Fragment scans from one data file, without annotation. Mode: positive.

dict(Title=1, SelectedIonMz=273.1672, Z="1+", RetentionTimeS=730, x=np.array([273.1691,273.1665,100.0756,98.9186,211.1068,237.1429]), y=np.array([100,86,12,10,8,8]))

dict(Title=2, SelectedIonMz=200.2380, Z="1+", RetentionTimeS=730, x=np.array([200.2386,200.2408,116.1457,116.1440,117.1493,117.1475]), y=np.array([100,99,10,7,1,1]))

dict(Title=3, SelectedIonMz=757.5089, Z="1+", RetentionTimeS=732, x=np.array([683.4343,683.4467,507.2961,581.3745,655.4446,656.4484,684.4468,608.3522,681.4239,581.3630,582.3732,433.2304,405.2271,683.5004,553.3084,508.3003,441.3762,682.4142,113.0617,135.0816,683.4095,625.3383]), y=np.array([100,53,44,40,34,34,30,27,27,25,22,21,21,20,18,16,16,16,16,16,15,15]))

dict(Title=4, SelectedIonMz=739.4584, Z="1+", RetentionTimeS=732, x=np.array([566.3423,565.3349,565.3311,537.3155,565.3461,565.3273,99.0444,566.3385,118.0970,537.3045,538.3087,100.1135,99.1183,285.2755,456.3445,737.4954,537.3008,565.3386,494.2931,279.1697,280.1713,408.2484]), y=np.array([100,83,58,45,44,43,40,36,33,33,33,32,31,30,30,30,30,27,27,26,26,26]))

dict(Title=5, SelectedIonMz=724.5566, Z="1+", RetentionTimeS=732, x=np.array([724.5580,724.5623,199.1711,199.1733,724.5665,227.2038,724.5537,227.2014,227.2062,227.2085,228.2053,200.1782,228.2101,200.1737,200.1759,133.0870]), y=np.array([100,82,60,40,28,25,14,10,8,7,6,6,5,5,4,2]))

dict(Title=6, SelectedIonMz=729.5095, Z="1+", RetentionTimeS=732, x=np.array([729.5135,595.3843,596.3835,727.5088,595.3728,200.1759,727.5770,191.1119,465.2421,112.0407,227.2014,459.2827,653.5244]), y=np.array([100,2,1,1,1,1,1,1,1,1,1,1,1]))

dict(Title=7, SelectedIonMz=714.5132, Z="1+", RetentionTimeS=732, x=np.array([714.5161,714.5203,714.5118,493.3169,595.3882,621.3692,622.3741,622.3701,621.3731,567.3920,567.3958,419.2509,568.3862,596.3796,595.4036,153.0913,271.1018,595.3921,621.3495,423.2728,621.3574,621.3652]), y=np.array([100,53,40,18,16,14,13,9,8,8,8,8,7,7,7,7,6,6,6,6,6,6]))

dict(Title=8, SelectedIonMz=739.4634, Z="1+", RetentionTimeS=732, x=np.array([565.3386,739.4665,437.2558,566.3385,409.2196,381.1923,451.2747,380.2180,567.3469,637.3654,382.1988,438.2510,167.0759,410.2304,438.2609,166.0969,510.2867,293.1738,436.2849,138.0696,538.3196,508.2931]), y=np.array([100,96,28,26,21,19,17,16,14,12,12,11,11,10,10,10,9,9,8,8,7,7]))

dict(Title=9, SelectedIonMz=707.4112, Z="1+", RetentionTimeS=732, x=np.array([707.4119,707.4161,707.4078,707.4203,705.4547,707.4036,705.4505,199.1733,391.4012,407.2018,228.2053,113.0247,705.4589,199.1778,705.4631,227.2085,99.1199,688.5002,143.1079,705.4463,607.3821,705.4966]), y=np.array([100,59,45,35,28,24,23,18,12,12,11,10,10,10,10,9,9,9,9,9,8,8]))

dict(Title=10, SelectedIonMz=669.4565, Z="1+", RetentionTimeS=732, x=np.array([595.3882,465.2523,493.3169,596.3912,419.2445,465.2455,567.3920,409.1877,335.1158,345.1703,494.3212,539.3210,215.1115,466.2584,420.2481,597.3950,243.1055,410.1920,568.4012,568.3937,391.1793,353.1250]), y=np.array([100,34,33,30,21,19,19,14,12,12,10,10,9,7,7,7,6,6,6,6,5,4]))

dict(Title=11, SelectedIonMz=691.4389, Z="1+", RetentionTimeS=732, x=np.array([691.4391,689.5165,549.3493,624.4653,151.0782,166.0969]), y=np.array([100,2,1,1,1,1]))

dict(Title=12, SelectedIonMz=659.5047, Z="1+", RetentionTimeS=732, x=np.array([659.5048,659.5088,659.5129,659.4966,512.2913,439.2937,353.2022,624.4258,441.1770,657.4974,261.1131,239.1353,337.2018,311.1533,133.0688,389.2127,641.4772,347.2580,387.1951,383.3149,321.1332,596.4529]), y=np.array([100,66,30,23,19,18,17,17,17,17,16,15,14,14,13,13,13,13,12,11,11,11]))

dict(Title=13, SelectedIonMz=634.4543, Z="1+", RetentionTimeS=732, x=np.array([267.1613,165.0964,487.2949,295.1551,109.0666,299.2469,295.1578,595.3882,163.0459,193.0853,268.1696,148.1229,488.3105,267.1639,193.0875,211.1022,413.2446,181.0459,135.0816,147.0823,323.2208,183.1015]), y=np.array([100,51,50,47,30,29,27,26,22,22,22,21,21,21,21,20,20,20,19,19,19,19]))

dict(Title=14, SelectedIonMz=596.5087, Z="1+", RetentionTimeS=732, x=np.array([596.5108,596.5147,579.4861,596.5070,579.4899,133.0870,579.4937,580.4946,579.4822,580.4908,327.2076,580.4870,327.2019,581.4926,133.0888,133.0852,99.1183,580.4680,133.0925,580.4832,117.0928,341.3496]), y=np.array([100,100,75,39,32,26,23,16,14,13,11,10,7,7,7,6,6,6,6,6,5,5]))

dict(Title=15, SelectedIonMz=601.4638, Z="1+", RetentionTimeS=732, x=np.array([601.4691,151.0568,99.0444,469.3550,131.0892,339.2885,510.3581,559.2905,509.3518,287.1844]), y=np.array([100,1,1,1,1,1,1,1,1,1]))

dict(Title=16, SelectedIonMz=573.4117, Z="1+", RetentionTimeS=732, x=np.array([573.4155,573.4193,573.4117,514.4180,571.4193,95.0869,513.4149,513.4221,410.3329,515.4293,107.0886,475.3274,350.3125,571.4608,513.4114,146.0913,484.3830,190.1192,532.3708,571.4646,142.0644,539.4312]), y=np.array([100,62,29,9,9,8,8,8,7,7,7,7,6,6,6,5,5,4,4,4,4,3]))

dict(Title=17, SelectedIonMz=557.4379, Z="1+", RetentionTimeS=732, x=np.array([557.4421,557.4384,557.4459,557.4683,557.4720]), y=np.array([100,34,14,5,1]))

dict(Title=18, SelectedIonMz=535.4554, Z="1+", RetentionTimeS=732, x=np.array([535.4600,491.4339,535.4563,133.0870,341.3409,97.1022,535.4526,107.0706,177.1168,518.4257,139.1506,150.1396,284.1796,263.1830,491.4304,95.0853,183.2127,121.1023,283.1788,297.3201,299.3016,523.3126]), y=np.array([100,56,48,47,43,40,40,35,32,31,30,30,28,27,24,22,22,21,19,19,19,19]))

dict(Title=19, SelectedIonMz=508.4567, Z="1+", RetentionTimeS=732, x=np.array([491.4339,492.4328,133.0870,341.3467,239.1475,508.4535]), y=np.array([100,13,8,8,8,7]))

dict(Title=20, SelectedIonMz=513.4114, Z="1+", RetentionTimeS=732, x=np.array([513.4149,513.4185,513.4436,513.4400]), y=np.array([100,53,6,2]))

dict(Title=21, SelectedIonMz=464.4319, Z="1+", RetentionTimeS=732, x=np.array([447.4057,447.4091,195.1240,448.4124,195.1262,448.4157,448.4091,133.0888,448.4057]), y=np.array([100,79,19,17,16,10,9,7,6]))

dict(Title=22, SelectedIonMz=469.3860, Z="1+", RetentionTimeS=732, x=np.array([469.3892,469.3858,469.4166,469.4132]), y=np.array([100,29,1,1]))

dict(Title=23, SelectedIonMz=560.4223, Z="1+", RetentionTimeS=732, x=np.array([117.0928,173.1560,175.1329,115.1125,233.1784,115.1142,175.1350,117.0945,175.1371,115.0769,101.0994,117.0962,117.0911,115.1108,291.2208,173.1581,115.0786,465.3750,233.1736,115.1210,291.2181,99.0837]), y=np.array([100,62,55,39,33,31,28,25,25,22,21,20,18,17,17,17,15,15,15,14,14,13]))

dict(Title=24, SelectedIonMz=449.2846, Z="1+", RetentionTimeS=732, x=np.array([449.2896,449.2862,159.1170,449.2829,111.0427,220.1000,145.1245,417.1794,191.0901,349.2781,170.9980,95.0499,112.0056,142.0625,145.1264]), y=np.array([100,38,18,13,12,12,12,11,10,10,9,6,4,2,2]))

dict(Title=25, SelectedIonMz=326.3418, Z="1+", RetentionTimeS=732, x=np.array([326.3449,326.3421,326.3392,284.2941,308.2998]), y=np.array([100,82,32,6,2]))

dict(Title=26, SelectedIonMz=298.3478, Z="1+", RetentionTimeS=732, x=np.array([298.3482,298.3510,298.3455,186.2238,186.2217,186.2260,256.2663,256.2637,280.2321,95.0884,200.2430,254.2893,215.2552]), y=np.array([100,47,35,7,4,4,4,3,3,3,3,3,2]))

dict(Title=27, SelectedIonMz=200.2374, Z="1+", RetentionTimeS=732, x=np.array([200.2408,116.1457,114.1312,117.1475]), y=np.array([100,8,1,1]))

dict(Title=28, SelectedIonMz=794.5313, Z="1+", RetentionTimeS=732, x=np.array([794.5359,794.5403,792.5594,103.0777,792.5638,792.5683,792.5771,792.0523,792.0701,133.0888,778.5326,794.5225,792.0568,754.2360,792.9999,758.7346,786.5117,109.0781,779.5294,690.9406,794.5270,794.5314]), y=np.array([100,95,86,71,61,50,50,47,45,34,32,30,28,27,26,24,23,21,21,21,21,21]))

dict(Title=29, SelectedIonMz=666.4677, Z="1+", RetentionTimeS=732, x=np.array([664.4447,664.7747,214.1577,664.7787,173.1539,131.1091,133.0888,347.8619,173.1581,572.3602,507.1359,133.0870,133.0907,652.6238,498.8251,328.9393,664.6769,249.2045,381.2911,249.1546,498.0666,657.2057]), y=np.array([100,83,66,58,58,54,53,51,49,48,47,45,45,44,42,40,40,39,37,37,37,37]))

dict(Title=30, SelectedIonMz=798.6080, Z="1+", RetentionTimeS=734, x=np.array([130.1627,130.1609,783.5142,136.0789,125.1334,131.1580,221.0811,201.1161,131.1652,128.1190,636.3484,783.4965,635.3482,685.4352,173.0853,709.4645,118.1228,131.1616,783.4788,493.2502,796.5594,574.3127]), y=np.array([100,63,20,14,12,12,12,11,11,10,10,10,10,10,10,9,9,9,9,8,8,8]))

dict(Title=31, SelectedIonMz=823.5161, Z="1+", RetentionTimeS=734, x=np.array([821.5095,823.5263,823.5172,821.4823,821.5865,150.0679,99.0821,394.2325,123.0824,165.0903,179.1014,821.6001,139.0779,97.1022,435.2787]), y=np.array([100,73,53,21,17,15,13,12,12,12,11,11,10,10,10]))

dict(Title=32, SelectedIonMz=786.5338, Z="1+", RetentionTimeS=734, x=np.array([695.4381,695.4423,696.4428,786.5383,695.4340,668.4508,695.4298,118.1245,695.4465,786.5427,769.5198,697.4565,737.4825,667.4502,695.4590,565.3048,696.4387,146.1046,593.3694,697.4106,113.0567,784.5363]), y=np.array([100,52,46,39,30,26,25,21,21,20,19,14,13,12,12,11,11,10,10,10,10,10]))

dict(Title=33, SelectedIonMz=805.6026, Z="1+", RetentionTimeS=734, x=np.array([805.6031,803.5905,740.4767,495.2984,692.4409,731.4141,111.1193,436.2056,127.0409,606.3583,803.6443,691.4391]), y=np.array([100,22,13,12,11,11,10,9,7,6,2,2]))

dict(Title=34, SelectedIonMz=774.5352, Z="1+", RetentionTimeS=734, x=np.array([772.4948,772.6222,683.4384,133.0852,772.5080,772.4992,772.6134,772.5036,117.0894,683.4426,757.4901,255.1266,130.1609,108.0819,487.3333,104.1087,774.5429,297.0858,520.2984,103.0970,407.2114,415.2548]), y=np.array([100,96,95,92,76,73,70,57,50,50,49,45,43,42,42,40,40,39,37,36,36,36]))

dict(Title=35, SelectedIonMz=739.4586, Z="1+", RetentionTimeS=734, x=np.array([565.3349,95.0483,739.4536,537.3118,565.3386,408.2516,537.3155,739.4622,565.3311,151.0763,566.3385,152.0802,103.0761,152.0821,561.3329,101.0994,158.1020,409.2516,537.2899,123.0456,153.0855,565.3499]), y=np.array([100,54,44,44,42,39,37,36,30,27,26,26,25,25,24,24,23,23,23,22,22,22]))

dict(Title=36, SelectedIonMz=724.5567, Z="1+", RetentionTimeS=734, x=np.array([724.5623,171.1406,724.5580,171.1386,724.5537,199.1711,199.1733,255.2377,172.1427,255.2326,172.1406,255.2352,95.0869,133.0888,117.0928,133.0870,255.2402]), y=np.array([100,57,48,34,31,9,8,5,5,5,4,4,3,3,3,2,2]))

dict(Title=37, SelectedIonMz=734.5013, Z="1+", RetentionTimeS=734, x=np.array([587.3452,661.4135,661.4257,587.3489,513.2717,293.1386,363.1852,379.1803,257.1778,381.1954,717.4760,127.0766,138.0641,587.3413,588.3528,514.2818,211.1022,587.3643,367.2107,662.4177,514.2783,661.4175]), y=np.array([100,57,47,39,30,30,30,29,29,28,27,27,27,26,26,24,24,24,23,23,23,23]))

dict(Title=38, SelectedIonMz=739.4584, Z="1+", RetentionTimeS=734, x=np.array([565.3349,739.4665,739.4622,565.3386,739.4579,380.2211,509.2733,451.2713,739.4536,566.3385,123.0421,565.3424,566.3461,510.2759,566.3423,565.3461,123.0439,138.0678,152.0802,238.1222,508.3074,380.2180]), y=np.array([100,69,59,47,35,30,28,24,20,18,18,18,16,15,15,14,14,13,13,12,12,12]))

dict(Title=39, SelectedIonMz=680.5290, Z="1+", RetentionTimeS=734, x=np.array([680.5331,680.5372,227.2038,680.5290,199.1711,199.1733,227.2014,199.1756,227.1990,171.1406,228.2077,199.1778,171.1386,199.1689,200.1759,200.1737,95.0884,255.2579,95.0961,109.0979,195.1395,200.1715]), y=np.array([100,31,26,26,24,19,16,14,11,8,5,4,4,3,2,2,2,2,2,2,2,1]))

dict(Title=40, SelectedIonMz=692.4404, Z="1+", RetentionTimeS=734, x=np.array([692.4451,692.4492,692.4367,692.4409,690.5211,483.3749,490.3205,690.5335,134.0696,151.0763,165.1309,95.0483,599.4090,656.6346,690.5169,677.5065,421.2595,99.9855,690.5252,497.3262,677.4860]), y=np.array([100,91,69,53,17,12,11,10,10,9,9,8,8,8,7,6,5,5,4,4,3]))

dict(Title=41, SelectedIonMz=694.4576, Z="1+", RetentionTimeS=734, x=np.array([685.4932,692.4409,692.4492,694.4592,686.4865,691.4474,199.1711,691.4349,487.3577,676.4991,678.4941,677.4942,138.0678,151.0782,567.4673,691.4141,687.5386,309.2773,147.1187,680.5249]), y=np.array([100,92,53,49,46,45,21,18,16,16,14,13,12,12,12,11,11,11,10,10]))

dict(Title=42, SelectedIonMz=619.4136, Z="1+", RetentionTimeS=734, x=np.array([619.4208,619.4169,128.0582,617.4402,261.0800,139.0723,145.1035,143.0720,109.1012,151.0782,384.3242,363.2154,151.0743,99.0790,617.4913,341.2299,383.3149,383.2654,429.3644,400.2798,503.0977,617.4716]), y=np.array([100,43,16,14,12,9,9,9,9,8,8,8,8,8,7,7,7,7,6,6,6,6]))

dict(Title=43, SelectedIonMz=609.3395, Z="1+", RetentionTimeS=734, x=np.array([609.3466,609.3427,609.3387,291.2154,99.0821,157.1278,117.0928,289.2018,315.1802,329.3063,498.3347,507.3032,607.2964]), y=np.array([100,41,36,6,6,4,4,4,4,3,3,2,2]))

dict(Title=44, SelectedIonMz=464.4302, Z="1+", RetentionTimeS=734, x=np.array([447.4057,447.4024,447.4091,448.4091,447.4124,448.4157,133.0870,195.1240,177.1168,448.4191,195.1262,133.0888,133.0907,448.4057,195.1306,151.0996]), y=np.array([100,55,44,33,25,22,17,15,11,10,9,8,7,7,6,5]))

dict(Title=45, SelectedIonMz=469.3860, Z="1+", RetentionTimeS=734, x=np.array([469.3892,469.3858,469.4166,469.4132]), y=np.array([100,34,5,2]))

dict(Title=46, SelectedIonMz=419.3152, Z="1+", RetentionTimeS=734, x=np.array([149.0244,149.0263,149.0282,127.1496,151.0957,403.3810,121.0293,403.3778,150.0253,167.0351,167.0330,293.1792,404.3846,133.0834,150.0389,128.1530,127.1514,403.3842,293.1765,404.3909,404.3782,167.0371]), y=np.array([100,80,45,19,14,11,10,8,8,8,8,8,7,7,6,6,6,6,6,5,5,5]))

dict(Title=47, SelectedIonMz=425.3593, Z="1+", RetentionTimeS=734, x=np.array([425.3626,425.3593,425.3658,425.3887,425.3919]), y=np.array([100,51,47,5,1]))

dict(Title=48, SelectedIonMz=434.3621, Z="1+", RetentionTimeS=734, x=np.array([434.3659,135.0834,135.0816,434.3626,107.0869,198.1888,230.2174,124.1137,230.2126,135.0852,230.2150,230.2102,434.3593,131.0874,135.0797,136.0826,108.0884,124.1172,214.2201,100.0772,231.2159,230.2198]), y=np.array([100,77,59,34,29,23,21,20,20,19,18,17,16,14,11,11,10,9,8,8,7,7]))

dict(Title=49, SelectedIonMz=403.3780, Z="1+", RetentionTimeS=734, x=np.array([151.0976,403.3778,133.0870,151.0996,127.1514,133.0888,141.1673,253.2924,180.0967]), y=np.array([100,35,30,23,13,10,10,10,6]))

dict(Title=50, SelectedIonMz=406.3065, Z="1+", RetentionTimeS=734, x=np.array([210.0909,210.0886,367.1926,299.2934,181.1034,109.0996,195.1262,210.0931,406.3030,130.0239,195.1284,96.0911,367.1835,210.0954,119.1090,361.3235,167.1147,130.0275,211.0907,360.3329,367.1956]), y=np.array([100,41,25,22,18,18,17,16,16,15,15,14,14,14,13,13,12,12,8,7,7]))

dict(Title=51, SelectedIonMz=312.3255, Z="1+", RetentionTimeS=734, x=np.array([312.3279,312.3307,312.3223,312.3251,312.3335,312.3614]), y=np.array([100,30,29,28,19,4]))

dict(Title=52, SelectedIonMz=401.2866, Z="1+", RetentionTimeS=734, x=np.array([401.2890,401.2858,401.2922,299.1649,300.1689,101.0994,300.1743,399.2561,171.1386,399.3129,299.1731,300.1716,300.1661,317.1133,199.0774,300.2127]), y=np.array([100,94,37,17,13,10,10,9,8,8,7,7,7,7,6,5]))

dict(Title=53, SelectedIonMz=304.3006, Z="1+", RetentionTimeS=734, x=np.array([304.3007,304.3035,212.2402,213.2452,212.2610]), y=np.array([100,54,27,4,2]))

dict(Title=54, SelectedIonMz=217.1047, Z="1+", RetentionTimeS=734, x=np.array([217.1094,217.1047,217.1070,217.1117,217.1024,217.0791]), y=np.array([100,38,32,26,13,2]))

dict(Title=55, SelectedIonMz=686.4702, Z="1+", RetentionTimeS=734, x=np.array([113.0617,113.0583,117.0928,113.0600,127.0766,114.0620,173.1560,498.5851,242.1529,417.2957,213.1298,166.0908,684.1078,684.4675,115.1142,440.3078,133.0888,133.0870,242.1505,659.4317,684.9471,329.7165]), y=np.array([100,62,61,44,40,37,36,35,34,33,33,32,32,32,31,29,29,28,27,27,26,25]))

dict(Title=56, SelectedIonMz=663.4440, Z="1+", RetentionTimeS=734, x=np.array([661.4501,663.4471,115.0769,115.1125,117.0928,441.9773,271.2632,115.1142,101.0979,233.1784,101.0597,103.0777,280.1951,661.6492,208.1211,661.9257,661.9053,661.3566,456.2904,661.4460,133.0888,406.9659]), y=np.array([100,99,78,74,67,53,49,48,41,41,40,40,39,38,38,38,37,37,37,36,36,36]))

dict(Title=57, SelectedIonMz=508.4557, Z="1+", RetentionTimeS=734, x=np.array([491.4339,491.4374,491.4304,492.4398,491.4409,239.1524,133.0870,492.4293,492.4363,239.1499,177.1168,239.1548,133.0852,492.4328,103.0761,177.1126,221.1398,125.1352,492.4153,151.0976,385.3875,149.0996]), y=np.array([100,74,38,26,22,17,14,11,10,10,10,9,9,9,9,7,7,6,6,6,6,6]))

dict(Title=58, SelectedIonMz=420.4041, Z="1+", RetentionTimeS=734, x=np.array([149.0263,149.0244,151.1015,403.3874,151.0976,403.3810,151.0996,149.0224,403.3842,403.3778,127.1514,127.1532,403.3588,167.0392,403.3747,133.0870,404.3814,121.0310,127.1460,289.1803,275.1760,99.1199]), y=np.array([100,64,26,24,20,18,16,16,14,9,9,8,8,8,7,7,6,6,6,6,5,5]))

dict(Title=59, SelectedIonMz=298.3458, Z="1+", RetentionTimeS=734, x=np.array([298.3455,256.2738,254.2943,187.2280,256.2713,102.0934]), y=np.array([100,69,61,60,47,41]))

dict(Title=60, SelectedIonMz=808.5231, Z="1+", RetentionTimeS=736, x=np.array([808.5258,808.5123,349.2663,808.5347,199.1354,255.2352,116.1082,542.3934,709.4603,806.5049,732.4102,471.2158,793.5473,806.4825,749.5519,482.9095,328.1888]), y=np.array([100,39,36,36,35,34,28,28,26,26,23,23,23,20,19,13,5]))

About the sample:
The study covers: Penicillium atramentosum, Vibrio cholerae O1 biovar El Tor
MS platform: timsTOF fleX
Preparation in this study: LC-TIMS-MS/MS and MALDI-TIMS-qTOF imaging on a timsTOF fleX; samples at 1 mg/mL in methanol.
Method: timsTOF fleX
Data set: TIMSCONVERT Raw Data LC-TIMS-MS/MS MALDI-TIMS-qTOF-DD MAALDI-TIMS-qTOF-IMS
Keywords: timsconvert, penicillium, vibrio cholerae
